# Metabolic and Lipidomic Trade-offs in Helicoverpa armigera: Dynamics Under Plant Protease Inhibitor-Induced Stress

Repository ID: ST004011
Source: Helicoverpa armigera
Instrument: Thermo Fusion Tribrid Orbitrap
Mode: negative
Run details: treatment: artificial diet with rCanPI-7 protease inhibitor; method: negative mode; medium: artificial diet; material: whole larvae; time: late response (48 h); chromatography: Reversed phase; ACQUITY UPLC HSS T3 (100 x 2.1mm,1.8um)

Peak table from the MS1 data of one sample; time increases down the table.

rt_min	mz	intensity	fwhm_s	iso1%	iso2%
0.77	275.1871	1.0e5	11	-	-
0.77	391.1903	1.0e5	11	19	-
0.77	462.2875	9.2e4	11	31	-
0.77	317.0674	8.9e4	11	18	-
0.77	451.1047	4.9e4	14	26	-
0.77	464.2780	4.0e4	9	-	-
0.77	419.1936	3.2e4	9	-	-
0.77	265.9531	2.9e4	7	-	-
0.77	610.3017	2.8e4	11	-	-
0.77	357.1342	2.7e4	9	-	-
0.77	582.2737	2.4e4	9	-	-
0.77	371.2561	2.4e4	9	-	-
0.77	228.0647	2.1e4	7	-	-
0.77	317.1612	2.0e4	13	-	-
0.77	416.2665	2.0e4	14	-	-
0.77	349.1290	1.8e4	7	-	-
0.77	273.1351	1.6e4	13	-	-
0.77	365.0345	1.5e4	9	-	-
0.77	417.2141	1.4e4	16	-	-
0.77	314.1979	1.4e4	14	-	-
0.77	486.2705	1.3e4	9	-	-
0.77	349.1525	1.3e4	7	-	-
0.77	493.3033	1.3e4	9	-	-
0.77	387.0942	1.2e4	22	-	-
0.77	592.2321	1.2e4	7	-	-
0.77	421.2091	1.1e4	11	-	-
0.77	398.1100	1.1e4	7	-	-
0.77	383.2199	1.1e4	7	-	-
0.80	524.2645	9.6e4	13	20	-
0.80	987.5202	8.5e4	9	51	-
0.80	449.2766	8.2e4	16	23	-
0.80	341.1976	7.4e4	16	21	-
0.80	275.9977	6.1e4	9	-	-
0.80	286.1667	4.5e4	11	-	-
0.80	361.2230	2.6e4	13	-	-
0.80	496.2754	2.5e4	13	-	-
0.80	430.2279	2.5e4	9	42	-
0.80	339.1819	2.5e4	11	-	-
0.80	543.2365	2.5e4	9	-	-
0.80	338.0882	2.4e4	13	-	-
